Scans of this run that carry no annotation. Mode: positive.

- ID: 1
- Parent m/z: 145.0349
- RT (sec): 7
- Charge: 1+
#m/z INTENSITY
84.960 20.6
97.008 9.7
121.966 20.1
122.019 100.0
//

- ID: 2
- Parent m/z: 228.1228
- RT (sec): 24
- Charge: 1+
#m/z INTENSITY
70.065 16.1
72.081 8.8
81.034 9.3
83.060 17.0
84.081 31.0
86.096 29.6
96.045 9.4
97.029 9.6
99.044 19.6
101.060 9.9
108.044 22.4
114.054 20.6
116.070 8.2
126.055 17.4
154.050 14.6
157.061 21.8
164.107 14.5
182.117 100.0
183.113 13.2
210.113 11.5
211.107 17.8
228.120 75.0
//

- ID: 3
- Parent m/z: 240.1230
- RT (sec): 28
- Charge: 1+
#m/z INTENSITY
55.055 26.2
58.066 7.4
70.065 11.5
72.081 7.0
82.065 9.4
83.049 9.9
84.045 10.7
84.081 37.0
87.044 7.8
96.081 7.9
101.059 47.5
122.060 34.8
129.102 9.9
130.086 8.2
140.034 9.2
140.071 39.1
141.065 9.8
179.154 8.2
222.076 12.3
222.112 36.1
223.110 7.3
240.120 100.0
//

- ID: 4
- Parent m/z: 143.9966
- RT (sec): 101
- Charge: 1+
#m/z INTENSITY
84.960 100.0
97.007 12.5
102.970 17.6
120.023 40.2
120.980 5.6
121.966 10.1
122.019 50.4
//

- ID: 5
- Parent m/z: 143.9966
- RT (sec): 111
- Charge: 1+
#m/z INTENSITY
84.960 100.0
97.007 13.9
102.970 18.9
120.023 45.9
120.981 6.0
121.966 13.3
122.019 50.0
//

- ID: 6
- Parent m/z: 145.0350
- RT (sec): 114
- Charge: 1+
#m/z INTENSITY
84.960 18.8
97.008 10.4
121.966 14.1
122.019 100.0
//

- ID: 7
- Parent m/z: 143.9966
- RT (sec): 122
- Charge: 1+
#m/z INTENSITY
78.997 5.0
84.960 100.0
97.007 16.9
102.013 6.1
102.970 15.4
120.023 59.0
120.981 5.0
121.966 15.1
122.019 60.6
//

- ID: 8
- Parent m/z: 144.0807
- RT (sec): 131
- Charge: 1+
#m/z INTENSITY
84.960 94.9
97.007 11.0
102.970 14.2
120.023 16.7
120.980 4.6
121.966 21.3
122.019 93.0
144.080 100.0
//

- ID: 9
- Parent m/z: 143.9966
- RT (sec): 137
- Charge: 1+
#m/z INTENSITY
84.960 100.0
97.007 22.2
102.013 4.7
102.970 15.9
120.023 65.2
121.966 17.5
122.019 67.7
//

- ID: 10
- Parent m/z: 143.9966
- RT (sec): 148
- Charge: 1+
#m/z INTENSITY
78.997 6.0
84.960 100.0
97.007 20.8
102.013 8.3
102.970 13.0
120.023 62.3
120.981 4.9
121.966 23.0
122.019 73.8
//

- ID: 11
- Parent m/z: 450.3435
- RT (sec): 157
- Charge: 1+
#m/z INTENSITY
72.081 23.2
141.981 5.2
146.165 100.0
180.101 46.4
193.867 5.4
265.235 5.8
330.329 7.2
342.953 6.3
427.764 6.3
//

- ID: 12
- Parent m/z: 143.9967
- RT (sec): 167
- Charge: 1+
#m/z INTENSITY
78.997 6.2
84.960 100.0
97.007 26.5
102.013 9.1
102.970 17.5
120.023 75.7
121.966 35.3
122.019 92.2
//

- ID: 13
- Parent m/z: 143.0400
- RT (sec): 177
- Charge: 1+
#m/z INTENSITY
60.958 6.3
78.997 7.7
79.018 4.7
84.960 55.6
97.007 23.7
102.013 8.1
102.970 9.2
120.023 100.0
//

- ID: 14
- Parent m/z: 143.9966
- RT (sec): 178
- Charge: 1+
#m/z INTENSITY
62.929 4.2
78.997 7.3
84.960 100.0
97.007 22.6
102.013 6.0
102.970 15.6
120.023 72.9
121.966 40.6
122.019 85.8
//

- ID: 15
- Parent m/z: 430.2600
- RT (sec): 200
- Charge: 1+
#m/z INTENSITY
371.217 11.3
389.229 100.0
390.233 14.0
//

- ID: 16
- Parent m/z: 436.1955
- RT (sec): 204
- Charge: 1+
#m/z INTENSITY
62.060 49.9
133.064 14.7
163.038 4.1
165.092 4.2
193.085 100.0
194.093 27.8
269.847 4.1
//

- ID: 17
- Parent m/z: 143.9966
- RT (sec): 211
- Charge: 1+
#m/z INTENSITY
60.958 6.8
62.929 10.7
79.018 7.9
84.960 90.8
97.007 27.8
102.970 16.8
120.023 79.8
121.966 56.8
122.019 100.0
//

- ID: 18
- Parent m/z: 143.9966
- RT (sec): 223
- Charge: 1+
#m/z INTENSITY
60.958 6.5
62.929 10.4
79.018 15.0
84.960 86.0
97.007 19.0
102.013 7.4
102.970 13.1
103.955 9.3
120.023 58.7
121.966 53.1
122.019 100.0
//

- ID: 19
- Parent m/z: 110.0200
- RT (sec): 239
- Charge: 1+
#m/z INTENSITY
67.055 25.9
77.999 6.5
81.070 5.0
83.060 4.4
87.004 100.0
91.913 6.2
96.009 4.7
//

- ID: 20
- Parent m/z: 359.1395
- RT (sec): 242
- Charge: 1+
#m/z INTENSITY
105.070 7.3
146.057 7.4
148.073 10.7
202.083 100.0
281.163 6.6
304.750 6.0
325.151 38.5
359.139 42.5
//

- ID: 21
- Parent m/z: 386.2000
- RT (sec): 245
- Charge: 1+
#m/z INTENSITY
56.065 5.1
65.952 6.5
69.103 6.2
160.895 7.6
345.173 13.5
363.184 52.6
381.196 100.0
//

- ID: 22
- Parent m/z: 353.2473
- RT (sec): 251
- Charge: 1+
#m/z INTENSITY
55.055 8.2
81.070 9.3
93.070 11.0
95.085 8.8
131.086 6.8
145.100 7.3
157.101 13.7
159.117 9.9
211.146 11.5
335.235 12.6
342.130 7.0
353.250 100.0
//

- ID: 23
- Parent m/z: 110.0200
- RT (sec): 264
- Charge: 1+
#m/z INTENSITY
67.054 24.3
72.937 4.1
77.999 10.6
81.070 4.8
87.004 100.0
//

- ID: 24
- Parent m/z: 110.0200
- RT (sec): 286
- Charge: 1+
#m/z INTENSITY
67.054 19.1
77.999 14.9
81.070 4.6
87.004 100.0
96.009 12.1
//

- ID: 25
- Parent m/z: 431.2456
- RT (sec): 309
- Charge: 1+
#m/z INTENSITY
59.905 7.6
279.272 9.2
413.267 47.0
431.244 100.0
//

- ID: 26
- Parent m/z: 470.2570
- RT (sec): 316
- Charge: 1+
#m/z INTENSITY
80.948 9.0
220.171 6.6
279.323 5.7
429.230 32.4
447.241 100.0
448.244 22.0
//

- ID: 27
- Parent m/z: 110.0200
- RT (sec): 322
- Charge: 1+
#m/z INTENSITY
67.054 6.8
77.999 12.2
87.004 100.0
96.009 8.2
//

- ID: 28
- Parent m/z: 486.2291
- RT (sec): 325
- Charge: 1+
#m/z INTENSITY
235.745 6.1
244.013 5.9
266.320 5.3
285.898 6.7
402.194 6.0
445.202 100.0
446.207 12.3
463.213 10.0
//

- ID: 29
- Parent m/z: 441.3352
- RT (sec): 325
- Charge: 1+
#m/z INTENSITY
81.070 36.6
95.085 100.0
105.070 33.8
107.085 58.3
109.101 56.1
119.085 69.5
121.101 65.3
133.101 52.7
135.117 41.3
145.101 39.1
147.116 48.0
149.132 65.0
159.117 40.6
161.132 51.6
173.132 53.2
175.148 72.6
177.164 60.6
187.148 34.8
189.163 60.1
191.179 35.8
203.179 49.3
441.339 61.7
//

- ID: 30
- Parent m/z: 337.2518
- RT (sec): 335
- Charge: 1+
#m/z INTENSITY
81.070 3.6
95.085 5.2
107.086 5.2
109.101 4.1
118.856 2.4
119.085 2.6
121.101 4.3
135.117 3.2
147.081 3.2
159.116 5.8
171.116 4.2
173.132 5.4
199.146 5.3
211.148 3.9
213.164 12.6
215.141 2.9
216.815 2.5
223.149 2.4
227.142 3.8
227.179 18.4
319.242 9.8
337.250 100.0
//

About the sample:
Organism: Rattus norvegicus
MS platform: Q Exactive
Study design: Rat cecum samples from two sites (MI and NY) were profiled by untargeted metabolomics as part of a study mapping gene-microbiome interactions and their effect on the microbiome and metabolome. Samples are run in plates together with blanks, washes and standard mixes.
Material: cecum
Extract: 50% MeOH
Method: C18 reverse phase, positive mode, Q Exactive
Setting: site MI
Title: CMI - SEED - Cecum Metabolomics
Keywords: rat, cecum, SEED, CMI
